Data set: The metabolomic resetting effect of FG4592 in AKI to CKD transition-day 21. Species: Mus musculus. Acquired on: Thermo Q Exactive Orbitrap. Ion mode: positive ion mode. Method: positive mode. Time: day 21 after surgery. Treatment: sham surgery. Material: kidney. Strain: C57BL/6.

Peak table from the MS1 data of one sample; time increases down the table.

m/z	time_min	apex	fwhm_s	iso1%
168.1	11.57	2.1e5	7	-
166.1	11.60	1.4e6	46	-
224.1	11.60	4.9e5	9	19
114.1	11.60	4.3e5	6	-
187.1	11.60	2.9e5	6	-
102.1	11.62	2.2e6	9	-
112.0	11.62	1.5e6	6	-
130.1	11.62	7.1e5	13	-
194.1	11.62	6.9e5	24	-
174.2	11.62	3.9e5	6	-
119.1	11.62	2.8e5	30	-
257.3	11.62	2.7e5	20	-
112.1	11.62	2.3e5	30	-
171.1	11.65	2.1e6	8	-
128.1	11.65	3.5e5	8	-
274.2	11.65	3.4e5	6	-
144.1	11.67	7.0e5	51	-
185.1	11.67	2.7e5	93	-
256.3	11.70	1.6e6	19	21
316.3	11.70	9.2e5	24	-
125.1	11.70	2.4e5	6	-
144.1	11.73	2.3e6	8	10
382.2	11.73	1.8e6	6	-
101.1	11.73	1.2e6	26	-
198.2	11.73	9.8e5	4	-
140.1	11.73	9.1e5	12	-
324.1	11.73	8.5e5	8	-
180.2	11.73	6.3e5	8	-
89.5	11.73	5.7e5	14	-
289.2	11.73	4.4e5	6	-
163.1	11.73	2.7e5	4	-
181.1	11.73	2.5e5	16	-
250.1	11.73	2.1e5	6	-
171.1	11.75	8.1e5	11	-
181.0	11.75	7.1e5	39	-
200.0	11.75	7.1e5	6	-
397.4	11.75	6.9e5	38	-
158.1	11.75	5.2e5	44	-
141.1	11.75	4.9e5	17	-
172.2	11.75	3.0e5	45	-
297.3	11.75	2.8e5	18	-
136.1	11.77	1.3e6	12	-
315.1	11.77	7.7e5	6	-
128.1	11.77	3.8e5	8	-
206.1	11.77	2.7e5	18	-
324.2	11.77	2.3e5	12	-
99.1	11.77	2.0e5	21	-
485.3	11.80	2.7e6	5	-
467.3	11.80	1.3e6	5	-
140.1	11.80	9.5e5	8	-
156.1	11.80	4.8e5	23	-
198.0	11.80	3.4e5	11	-
226.1	11.80	3.0e5	8	-
237.2	11.80	2.7e5	15	-
518.3	11.80	2.5e5	23	-
112.5	11.80	2.1e5	26	-
171.1	11.83	2.1e6	24	-
123.1	11.83	1.0e6	8	10
151.1	11.83	5.9e5	9	13
143.0	11.83	4.7e5	8	-
114.1	11.83	4.7e5	29	-
169.1	11.83	2.6e5	29	-
149.1	11.83	2.2e5	38	-
268.2	11.85	3.8e6	6	-
316.3	11.85	1.2e6	9	-
280.2	11.85	1.0e6	8	-
200.0	11.85	7.8e5	6	-
126.1	11.85	6.7e5	178	-
337.2	11.85	4.8e5	8	25
267.2	11.85	4.1e5	11	-
187.1	11.85	2.9e5	15	-
122.1	11.85	2.4e5	72	-
199.1	11.85	2.3e5	270	-
219.2	11.85	2.1e5	12	-
132.1	11.88	3.0e6	6	-
137.0	11.88	1.9e6	6	-
184.1	11.88	1.6e6	6	-
185.1	11.88	8.9e5	5	-
524.4	11.88	7.2e5	11	31
397.4	11.88	7.1e5	8	-
260.3	11.88	6.1e5	9	-
193.1	11.88	4.0e5	17	-
132.1	11.88	3.8e5	6	-
452.3	11.88	2.2e5	9	-
496.3	11.90	3.6e6	36	27
843.4	11.90	2.9e6	8	48
246.2	11.90	2.3e6	12	-
763.4	11.90	2.0e6	6	49
807.4	11.90	2.0e6	6	-
617.4	11.90	1.5e6	6	-
136.1	11.90	1.2e6	21	-
212.0	11.90	1.2e6	4	-
345.2	11.90	8.5e5	6	23
309.1	11.90	8.0e5	9	21
224.1	11.90	7.7e5	15	13
526.2	11.90	7.5e5	6	-
111.0	11.90	5.9e5	8	-
129.1	11.90	5.4e5	17	-
273.1	11.90	3.7e5	9	-
255.1	11.90	3.5e5	9	-
188.1	11.90	2.9e5	11	-
139.1	11.90	2.5e5	14	-
195.1	11.90	2.4e5	14	-
168.1	11.90	2.3e5	17	-
85.0	11.90	2.1e5	8	-
284.3	11.93	3.4e6	30	-
205.1	11.93	2.1e6	15	14
316.3	11.93	1.5e6	11	20
401.3	11.93	1.3e6	6	-
114.1	11.93	1.3e6	9	11
128.1	11.93	1.0e6	9	-
132.1	11.93	4.7e5	32	-
174.2	11.93	4.2e5	23	-
272.2	11.93	3.4e5	6	-
117.1	11.93	2.7e5	114	-
132.1	11.95	2.9e6	21	-
137.0	11.95	2.0e6	15	-
232.2	11.95	1.3e6	6	-
304.3	11.95	6.0e5	6	21
230.2	11.95	4.1e5	8	-
139.1	11.95	2.9e5	11	-
214.1	11.98	1.1e6	4	7
128.1	11.98	9.5e5	6	-
127.0	11.98	8.7e5	151	-
299.1	11.98	6.9e5	5	-
269.1	11.98	5.9e5	6	-
236.2	11.98	5.5e5	6	-
141.1	11.98	4.7e5	15	-
114.1	11.98	4.5e5	26	-
252.2	11.98	2.2e5	11	-
163.0	12.00	3.4e6	6	4
434.3	12.00	1.3e6	8	28
199.2	12.00	6.3e5	45	-
146.1	12.00	4.0e5	11	-
195.1	12.00	3.7e5	11	-
247.2	12.00	3.4e5	11	-
164.0	12.00	3.0e5	9	-
284.3	12.03	3.8e6	8	21
123.1	12.03	9.2e5	12	-
107.1	12.03	5.4e5	42	-
150.1	12.03	5.0e5	41	-
141.1	12.03	4.9e5	12	-
154.0	12.03	2.9e5	135	-
139.1	12.03	2.7e5	40	-
483.3	12.03	2.7e5	9	-
98.1	12.03	2.6e5	9	-
287.1	12.03	2.6e5	390	-
137.1	12.03	2.1e5	9	-
499.3	12.03	2.0e5	27	-
427.3	12.05	1.3e6	5	22
181.0	12.05	1.0e6	17	14
130.1	12.05	7.3e5	30	-
174.2	12.05	3.9e5	23	-
398.4	12.05	3.3e5	36	-
335.2	12.05	2.9e5	9	-
695.3	12.05	2.6e5	6	-
466.3	12.05	2.5e5	27	-
219.2	12.05	2.1e5	19	-
102.1	12.08	2.3e6	27	7
139.1	12.08	1.8e6	6	-
233.1	12.08	4.8e5	6	-
158.1	12.08	4.7e5	70	-
153.0	12.08	4.4e5	201	-
237.2	12.08	2.4e5	20	-
255.1	12.08	2.1e5	6	-
190.0	12.10	3.3e6	188	-
101.1	12.10	2.0e6	42	-
132.5	12.10	1.5e6	36	-
285.3	12.10	7.5e5	6	-
89.5	12.10	6.1e5	14	-
160.1	12.10	2.8e5	15	-
116.1	12.10	2.6e5	48	-
172.2	12.10	2.5e5	26	-
228.2	12.10	2.4e5	26	-
112.0	12.13	2.5e6	32	-
137.0	12.13	1.9e6	6	-
114.1	12.13	1.5e6	9	-
353.2	12.13	6.1e5	9	-
141.1	12.13	5.1e5	15	-
300.2	12.13	4.0e5	12	-
121.0	12.13	3.8e5	152	-
214.0	12.13	3.3e5	28	-
119.1	12.13	2.9e5	17	-
111.5	12.15	7.4e5	30	-
297.3	12.15	6.1e5	24	27
199.2	12.15	5.9e5	38	-
158.1	12.15	5.7e5	66	-
480.3	12.15	4.4e5	44	-
317.3	12.15	4.2e5	11	-
206.1	12.15	2.9e5	24	-
187.1	12.15	2.7e5	11	-
152.1	12.15	2.3e5	12	-
211.1	12.15	2.2e5	33	-
466.3	12.18	9.6e5	6	-
450.4	12.18	8.6e5	5	-
351.2	12.18	3.7e5	6	-
181.1	12.18	3.2e5	23	-
404.3	12.18	3.2e5	23	-
339.2	12.21	2.7e6	20	-
416.3	12.21	1.1e6	30	-
140.1	12.21	9.6e5	21	-
549.4	12.21	8.6e5	6	-
123.1	12.21	8.5e5	9	-
498.3	12.21	7.4e5	51	-
438.3	12.21	5.6e5	54	-
146.1	12.21	4.8e5	142	-
112.5	12.21	2.6e5	33	-
299.1	12.21	2.6e5	48	-
313.3	12.21	2.6e5	21	-
226.2	12.21	2.2e5	6	-
183.0	12.23	1.9e6	198	-
196.0	12.23	1.5e6	160	-
467.3	12.23	1.3e6	4	37
434.3	12.23	2.9e5	31	-
91.5	12.23	2.5e5	22	-
139.0	12.23	2.2e5	27	-
237.2	12.23	2.2e5	10	-
456.3	12.23	2.1e5	18	-
132.1	12.26	3.0e6	15	8
458.3	12.26	2.3e6	5	-
116.1	12.26	2.2e6	58	-
288.3	12.26	2.0e6	4	-
130.5	12.26	7.5e5	6	-
285.2	12.26	6.3e5	6	31
816.7	12.26	2.6e5	24	-
112.0	12.28	3.5e6	10	-
166.1	12.28	1.6e6	52	-
132.1	12.28	5.0e5	10	-
150.1	12.28	5.0e5	6	-
601.3	12.28	4.2e5	40	-
187.1	12.28	4.0e5	15	-
169.1	12.28	2.8e5	7	-
114.0	12.28	2.7e5	21	-
216.0	12.28	2.1e5	19	-
114.1	12.30	1.2e6	13	-
391.3	12.30	9.0e5	347	-
123.1	12.30	8.9e5	9	-
357.3	12.30	5.8e5	10	-
275.3	12.30	3.4e5	9	-
205.1	12.33	2.2e6	31	-
137.0	12.33	2.1e6	6	-
196.0	12.33	5.3e5	30	-
583.3	12.33	4.8e5	18	41
480.3	12.33	3.7e5	25	-
100.1	12.33	3.5e5	13	-
121.1	12.33	3.1e5	12	-
417.3	12.33	3.1e5	24	-
185.1	12.33	2.8e5	42	-
356.3	12.33	2.7e5	7	-
152.1	12.33	2.6e5	7	-
244.2	12.33	2.1e5	21	-
112.0	12.35	3.6e6	6	-
131.5	12.35	3.6e6	36	-
747.4	12.35	3.2e6	6	-
469.3	12.35	2.8e6	7	33
171.1	12.35	1.9e6	9	-
290.3	12.35	1.6e6	6	-
142.0	12.35	1.5e6	30	-
186.1	12.35	1.0e6	12	-
338.2	12.35	8.9e5	6	-
451.3	12.35	8.1e5	6	-
127.1	12.35	5.3e5	12	-
114.1	12.35	4.8e5	45	-
193.0	12.35	4.7e5	13	-
191.1	12.35	4.2e5	112	-
405.3	12.35	3.0e5	21	-
573.4	12.35	2.9e5	12	-
169.1	12.35	2.7e5	13	-
91.5	12.35	2.6e5	10	-
483.4	12.35	2.2e5	22	-
428.3	12.38	3.4e6	4	-
132.1	12.38	2.8e6	6	-
181.0	12.38	1.7e6	30	-
101.1	12.38	1.5e6	43	-
144.1	12.38	1.3e6	7	-
418.3	12.38	5.3e5	7	-
102.1	12.38	3.3e5	12	-
183.0	12.40	1.7e6	7	-
731.4	12.40	6.2e5	6	-
183.0	12.40	4.4e5	6	-
228.2	12.40	3.7e5	12	-
174.1	12.40	2.9e5	12	-
237.2	12.40	2.8e5	30	-
173.0	12.40	2.1e5	18	-
450.4	12.43	1.9e6	9	-
144.1	12.43	1.5e6	19	9
342.3	12.43	1.4e6	6	-
219.2	12.43	1.1e6	4	-
240.2	12.43	1.1e6	6	-
145.0	12.43	8.3e5	91	-
150.1	12.43	5.8e5	16	-
199.2	12.43	5.7e5	21	-
143.0	12.43	5.1e5	16	-
814.7	12.43	3.5e5	18	-
186.1	12.43	3.2e5	63	-
160.1	12.43	3.0e5	15	-
152.1	12.43	2.5e5	13	-
127.1	12.43	2.4e5	7	-
197.1	12.43	2.2e5	10	-
454.3	12.43	2.2e5	6	-
487.3	12.45	3.3e6	9	12
524.4	12.45	3.3e6	31	29
526.2	12.45	3.0e6	7	24
345.2	12.45	2.2e6	6	21
318.3	12.45	2.2e6	6	-
111.0	12.45	2.2e6	6	11
309.1	12.45	2.0e6	7	17
323.1	12.45	1.7e6	7	16
137.0	12.45	1.6e6	9	-
114.1	12.45	1.2e6	7	-
127.0	12.45	1.2e6	30	-
273.1	12.45	1.1e6	6	-
156.1	12.45	1.1e6	37	-
128.1	12.45	1.0e6	7	-
255.1	12.45	1.0e6	9	-
123.1	12.45	9.4e5	19	-
508.4	12.45	8.7e5	15	40
129.1	12.45	8.2e5	7	-
273.3	12.45	8.1e5	4	-
285.3	12.45	7.8e5	15	-
224.1	12.45	6.1e5	7	-
111.1	12.45	5.9e5	9	-
199.2	12.45	5.4e5	24	-
188.1	12.45	5.3e5	7	-
485.2	12.45	5.0e5	6	-
338.3	12.45	5.0e5	13	36
287.1	12.45	4.8e5	10	-
129.1	12.45	4.7e5	19	-
520.2	12.45	3.9e5	6	-
225.1	12.45	3.5e5	6	-
969.4	12.45	3.4e5	9	-
728.4	12.45	3.0e5	6	-
269.1	12.45	3.0e5	9	-
680.6	12.45	2.7e5	15	-
483.4	12.45	2.7e5	9	-
97.0	12.45	2.6e5	4	-
149.1	12.45	2.5e5	9	-
180.1	12.45	2.2e5	12	-
177.1	12.45	2.1e5	13	-
165.1	12.45	2.1e5	7	-
758.6	12.48	3.2e6	25	-
236.2	12.48	2.3e6	6	26
111.0	12.48	1.8e6	9	13
546.4	12.48	1.1e6	13	-
181.1	12.48	5.3e5	7	-
92.7	12.48	4.5e5	10	-
779.5	12.48	3.7e5	9	-
138.1	12.48	3.6e5	16	-
507.2	12.48	3.3e5	6	-
608.4	12.48	2.8e5	12	-
148.1	12.48	2.5e5	34	-
695.4	12.48	2.3e5	13	-
204.1	12.48	2.3e5	40	-
132.1	12.50	2.7e6	10	10
302.3	12.50	1.9e6	4	-
288.3	12.50	5.9e5	10	-
257.3	12.50	4.8e5	6	-
193.1	12.50	3.8e5	9	-
308.2	12.50	3.7e5	7	-
94.0	12.50	3.4e5	12	-
570.4	12.50	3.1e5	9	-
392.3	12.50	2.6e5	51	-
99.1	12.50	2.4e5	62	-
404.3	12.50	2.3e5	15	-
288.3	12.52	3.4e6	11	-
397.4	12.52	2.4e6	37	-
171.1	12.52	1.9e6	10	-
159.0	12.52	1.2e6	6	-
317.3	12.52	7.4e5	22	-
154.0	12.52	3.7e5	15	-
191.1	12.52	2.6e5	9	-
282.3	12.52	2.5e5	16	-
573.5	12.52	2.5e5	15	-
142.1	12.52	2.4e5	88	-
132.1	12.55	2.6e6	10	10
102.1	12.55	2.1e6	7	8
113.0	12.55	2.0e6	6	-
137.0	12.55	1.9e6	28	-
135.1	12.55	6.8e5	7	-
246.3	12.55	6.1e5	15	-
277.2	12.55	6.1e5	6	-
132.0	12.55	5.5e5	7	-
105.0	12.55	5.3e5	48	-
200.1	12.55	4.9e5	6	-
158.1	12.55	4.7e5	15	-
187.0	12.55	4.4e5	9	-
570.3	12.55	2.9e5	7	-
185.1	12.55	2.8e5	6	-
235.1	12.55	2.7e5	7	-
117.1	12.55	2.2e5	12	-
546.3	12.57	1.8e6	10	31
84.0	12.57	1.7e6	270	-
166.1	12.57	1.6e6	9	-
142.0	12.57	1.2e6	10	-
114.1	12.57	1.1e6	12	-
185.0	12.57	9.8e5	10	-
462.3	12.57	7.5e5	6	-
135.1	12.57	6.7e5	10	-
141.1	12.57	5.9e5	15	-
285.3	12.57	5.6e5	12	-
